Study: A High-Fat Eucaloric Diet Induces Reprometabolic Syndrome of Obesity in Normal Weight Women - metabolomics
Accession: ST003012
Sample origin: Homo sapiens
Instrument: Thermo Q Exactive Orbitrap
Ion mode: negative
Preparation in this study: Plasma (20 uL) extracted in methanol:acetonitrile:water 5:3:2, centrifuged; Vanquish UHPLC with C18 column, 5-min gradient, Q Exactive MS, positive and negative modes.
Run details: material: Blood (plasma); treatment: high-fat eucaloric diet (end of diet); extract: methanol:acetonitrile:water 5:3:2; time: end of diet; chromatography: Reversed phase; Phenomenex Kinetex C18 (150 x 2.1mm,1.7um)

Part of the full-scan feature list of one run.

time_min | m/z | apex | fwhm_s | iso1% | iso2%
0.04 | 116.924 | 7.0e4 | 4 | - | -
0.06 | 118.926 | 2.5e5 | 3 | - | -
0.17 | 118.926 | 2.7e5 | 11 | - | -
0.20 | 116.923 | 6.1e4 | 15 | - | -
0.31 | 118.926 | 2.3e5 | 2 | - | -
0.37 | 116.924 | 6.6e4 | 8 | - | -
0.38 | 118.926 | 2.6e5 | 8 | - | -
0.43 | 116.923 | 6.8e4 | 16 | - | -
0.46 | 369.983 | 3.2e5 | 1 | - | -
0.47 | 365.988 | 9.2e4 | 1 | - | -
0.47 | 692.016 | 4.5e5 | 1 | - | -
0.47 | 380.999 | 4.3e5 | 2 | - | -
0.47 | 693.015 | 3.8e5 | 1 | - | -
0.47 | 303.003 | 3.7e5 | 2 | - | -
0.47 | 259.014 | 3.2e5 | 3 | - | -
0.47 | 694.014 | 2.8e5 | 2 | - | -
0.47 | 391.009 | 2.4e5 | 2 | - | -
0.47 | 420.010 | 2.0e5 | 1 | - | -
0.47 | 161.960 | 1.9e5 | 2 | - | -
0.47 | 313.996 | 1.2e5 | 2 | - | -
0.47 | 317.991 | 1.1e5 | 1 | - | -
0.47 | 522.007 | 1.1e5 | 1 | 104 | -
0.47 | 87.001 | 1.0e5 | 1 | - | -
0.47 | 255.018 | 1.0e5 | 1 | - | -
0.47 | 313.065 | 9.3e4 | 5 | - | -
0.47 | 257.008 | 8.6e4 | 2 | - | -
0.48 | 687.026 | 1.7e5 | 2 | - | -
0.48 | 689.022 | 1.4e5 | 2 | - | -
0.48 | 339.014 | 3.5e5 | 2 | - | -
0.48 | 677.542 | 3.3e5 | 1 | - | -
0.48 | 678.540 | 2.7e5 | 1 | - | -
0.48 | 510.523 | 2.1e5 | 1 | - | -
0.48 | 688.026 | 1.7e5 | 2 | - | -
0.48 | 230.982 | 1.5e5 | 2 | - | -
0.48 | 202.987 | 1.5e5 | 2 | - | -
0.48 | 290.006 | 1.4e5 | 2 | - | -
0.48 | 86.751 | 1.1e5 | 2 | - | -
0.48 | 143.959 | 1.0e5 | 1 | - | -
0.49 | 659.571 | 2.3e5 | 3 | - | -
0.49 | 283.026 | 1.6e5 | 3 | - | -
0.49 | 130.050 | 9.4e4 | 2 | - | -
0.49 | 75.228 | 6.0e4 | 3 | - | -
0.49 | 668.055 | 3.9e5 | 2 | 69 | -
0.49 | 824.086 | 1.8e5 | 1 | - | -
0.50 | 289.996 | 4.7e5 | 2 | - | -
0.50 | 256.001 | 2.5e5 | 3 | - | -
0.50 | 88.039 | 2.2e5 | 3 | - | -
0.50 | 214.025 | 2.1e5 | 3 | - | -
0.50 | 229.984 | 1.8e5 | 4 | - | -
0.50 | 269.010 | 1.7e5 | 3 | - | -
0.50 | 186.979 | 1.7e5 | 3 | - | -
0.50 | 169.977 | 1.5e5 | 4 | - | -
0.50 | 82.258 | 1.5e5 | 3 | - | -
0.50 | 73.231 | 1.4e5 | 3 | - | -
0.50 | 69.014 | 8.3e4 | 2 | - | -
0.50 | 107.029 | 6.2e4 | 3 | - | -
0.50 | 72.771 | 3.9e5 | 2 | - | -
0.50 | 212.959 | 3.0e5 | 3 | - | -
0.50 | 951.160 | 2.8e5 | 2 | - | -
0.50 | 637.089 | 2.6e5 | 3 | - | -
0.50 | 271.025 | 2.4e5 | 3 | - | -
0.50 | 444.971 | 2.2e5 | 2 | - | -
0.50 | 163.003 | 2.2e5 | 2 | - | -
0.50 | 176.992 | 2.1e5 | 3 | - | -
0.50 | 486.562 | 2.1e5 | 2 | - | -
0.50 | 140.002 | 2.1e5 | 3 | - | -
0.50 | 240.043 | 1.8e5 | 3 | - | -
0.50 | 228.990 | 1.6e5 | 2 | - | -
0.50 | 373.010 | 1.6e5 | 3 | - | -
0.50 | 337.021 | 1.6e5 | 3 | - | -
0.50 | 257.022 | 1.6e5 | 3 | - | -
0.50 | 125.986 | 1.5e5 | 2 | - | -
0.50 | 323.001 | 1.3e5 | 1 | - | -
0.50 | 361.020 | 1.2e5 | 3 | - | -
0.50 | 207.014 | 1.1e5 | 5 | - | -
0.50 | 375.036 | 1.1e5 | 2 | - | -
0.50 | 202.091 | 1.1e5 | 4 | - | -
0.50 | 73.230 | 6.5e4 | 3 | - | -
0.51 | 583.175 | 4.5e5 | 2 | 35 | -
0.51 | 299.020 | 3.7e5 | 2 | - | -
0.51 | 327.015 | 3.1e5 | 4 | - | -
0.51 | 172.008 | 3.0e5 | 3 | - | -
0.51 | 254.994 | 2.1e5 | 3 | - | -
0.51 | 298.012 | 1.8e5 | 3 | - | -
0.51 | 211.987 | 1.7e5 | 3 | - | -
0.51 | 246.086 | 1.5e5 | 2 | - | -
0.51 | 85.028 | 1.4e5 | 3 | - | -
0.51 | 651.080 | 1.4e5 | 2 | - | -
0.51 | 129.066 | 1.2e5 | 3 | - | -
0.51 | 268.055 | 3.7e5 | 2 | - | -
0.51 | 171.000 | 3.3e5 | 2 | - | -
0.51 | 231.062 | 2.9e5 | 3 | - | -
0.51 | 264.952 | 2.5e5 | 1 | - | -
0.51 | 144.029 | 2.3e5 | 2 | - | -
0.51 | 184.985 | 1.9e5 | 3 | - | -
0.51 | 98.963 | 1.9e5 | 3 | - | -
0.51 | 171.076 | 1.6e5 | 3 | - | -
0.51 | 719.094 | 1.6e5 | 2 | - | -
0.51 | 254.982 | 1.5e5 | 2 | - | -
0.51 | 387.035 | 1.5e5 | 2 | - | -
0.51 | 334.027 | 1.5e5 | 3 | - | -
0.51 | 305.063 | 1.3e5 | 3 | - | -
0.51 | 112.039 | 1.1e5 | 8 | - | -
0.52 | 130.032 | 4.8e5 | 2 | - | -
0.52 | 185.056 | 4.5e5 | 6 | - | -
0.52 | 194.927 | 4.3e5 | 2 | - | -
0.52 | 157.522 | 4.3e5 | 3 | - | -
0.52 | 72.771 | 4.2e5 | 1 | - | -
0.52 | 486.061 | 3.9e5 | 2 | - | -
0.52 | 100.039 | 3.7e5 | 3 | - | -
0.52 | 129.018 | 3.3e5 | 2 | - | -
0.52 | 160.024 | 3.2e5 | 5 | - | -
0.52 | 173.056 | 3.1e5 | 3 | - | -
0.52 | 330.095 | 3.0e5 | 3 | - | -
0.52 | 131.000 | 2.6e5 | 4 | - | -
0.52 | 352.015 | 2.5e5 | 2 | - | -
0.52 | 605.144 | 2.5e5 | 2 | - | -
0.52 | 411.020 | 2.4e5 | 2 | - | -
0.52 | 177.992 | 1.9e5 | 2 | - | -
0.52 | 263.010 | 1.5e5 | 4 | - | -
0.52 | 952.161 | 1.4e5 | 2 | - | -
0.52 | 217.083 | 1.4e5 | 4 | - | -
0.52 | 367.005 | 1.2e5 | 3 | - | -
0.53 | 354.994 | 4.2e5 | 3 | 24 | 86
0.53 | 141.066 | 3.4e5 | 3 | - | -
0.53 | 757.044 | 3.0e5 | 3 | - | -
0.53 | 247.094 | 3.0e5 | 4 | - | -
0.53 | 661.068 | 2.6e5 | 3 | - | -
0.53 | 353.997 | 1.9e5 | 5 | - | -
0.53 | 662.064 | 1.8e5 | 2 | - | -
0.53 | 496.046 | 1.8e5 | 3 | - | -
0.53 | 663.062 | 1.8e5 | 3 | - | -
0.53 | 172.829 | 1.6e5 | 3 | - | -
0.53 | 495.549 | 1.3e5 | 3 | - | -
0.53 | 741.067 | 1.1e5 | 2 | - | -
0.53 | 345.026 | 1.1e5 | 3 | - | -
0.53 | 402.954 | 2.0e5 | 3 | - | -
0.53 | 775.015 | 1.2e5 | 3 | - | -
0.54 | 170.832 | 3.5e5 | 3 | - | -
0.54 | 173.998 | 3.1e5 | 2 | - | -
0.54 | 117.018 | 3.0e5 | 5 | - | -
0.54 | 194.936 | 1.8e5 | 2 | - | -
0.54 | 378.019 | 3.5e5 | 3 | 35 | -
0.54 | 168.835 | 2.5e5 | 3 | - | -
0.54 | 172.027 | 1.2e5 | 4 | - | -
0.54 | 710.009 | 9.6e4 | 2 | - | -
0.54 | 335.036 | 8.8e4 | 2 | - | -
0.54 | 107.984 | 5.6e4 | 2 | - | -
0.54 | 168.040 | 5.5e4 | 3 | - | -
0.55 | 674.033 | 4.4e5 | 3 | 33 | -
0.55 | 444.982 | 3.7e5 | 2 | - | -
0.55 | 174.946 | 2.7e5 | 4 | - | -
0.55 | 524.985 | 2.4e5 | 2 | - | -
0.55 | 176.935 | 2.4e5 | 3 | - | -
0.55 | 772.010 | 1.8e5 | 3 | - | -
0.55 | 446.976 | 1.3e5 | 2 | - | -
0.55 | 157.050 | 1.2e5 | 1 | - | -
0.55 | 386.977 | 1.2e5 | 3 | - | -
0.55 | 386.989 | 1.1e5 | 2 | - | -
0.55 | 268.871 | 1.1e5 | 2 | - | -
0.55 | 212.026 | 8.0e4 | 3 | - | -
0.55 | 154.918 | 7.3e4 | 3 | - | -
0.55 | 174.828 | 7.2e4 | 2 | - | -
0.55 | 194.946 | 4.2e5 | 3 | - | -
0.55 | 85.999 | 3.9e5 | 4 | - | -
0.55 | 342.987 | 3.9e5 | 3 | - | -
0.55 | 208.867 | 3.6e5 | 2 | - | -
0.55 | 300.005 | 3.3e5 | 3 | - | -
0.55 | 340.001 | 2.3e5 | 3 | - | -
0.55 | 368.985 | 2.1e5 | 3 | - | -
0.55 | 124.990 | 2.0e5 | 3 | - | -
0.55 | 445.979 | 1.9e5 | 3 | - | -
0.55 | 98.972 | 1.7e5 | 2 | - | -
0.55 | 180.498 | 1.7e5 | 5 | - | -
0.55 | 140.045 | 1.6e5 | 5 | - | -
0.55 | 441.972 | 1.3e5 | 3 | - | -
0.55 | 539.949 | 1.3e5 | 2 | - | -
0.55 | 351.977 | 1.2e5 | 4 | - | -
0.55 | 448.991 | 1.1e5 | 1 | - | -
0.55 | 178.858 | 9.5e4 | 3 | - | -
0.55 | 166.061 | 8.5e4 | 5 | - | -
0.55 | 370.980 | 8.0e4 | 2 | - | -
0.55 | 786.975 | 8.0e4 | 3 | - | -
0.56 | 377.956 | 4.3e5 | 3 | - | -
0.56 | 78.917 | 4.0e5 | 4 | - | -
0.56 | 357.982 | 2.4e5 | 2 | - | -
0.56 | 159.844 | 2.3e5 | 3 | - | -
0.56 | 185.950 | 2.1e5 | 5 | - | -
0.56 | 464.987 | 2.0e5 | 3 | - | -
0.56 | 432.976 | 2.0e5 | 3 | - | -
0.56 | 200.973 | 2.0e5 | 4 | - | -
0.56 | 193.035 | 1.9e5 | 3 | - | -
0.56 | 489.491 | 1.4e5 | 2 | - | -
0.56 | 149.011 | 1.2e5 | 4 | - | -
0.56 | 156.983 | 1.2e5 | 3 | - | -
0.56 | 152.001 | 1.1e5 | 4 | - | -
0.56 | 123.019 | 1.0e5 | 6 | - | -
0.56 | 357.995 | 9.6e4 | 2 | - | -
0.56 | 447.982 | 9.6e4 | 2 | - | -
0.56 | 196.894 | 9.5e4 | 5 | - | -
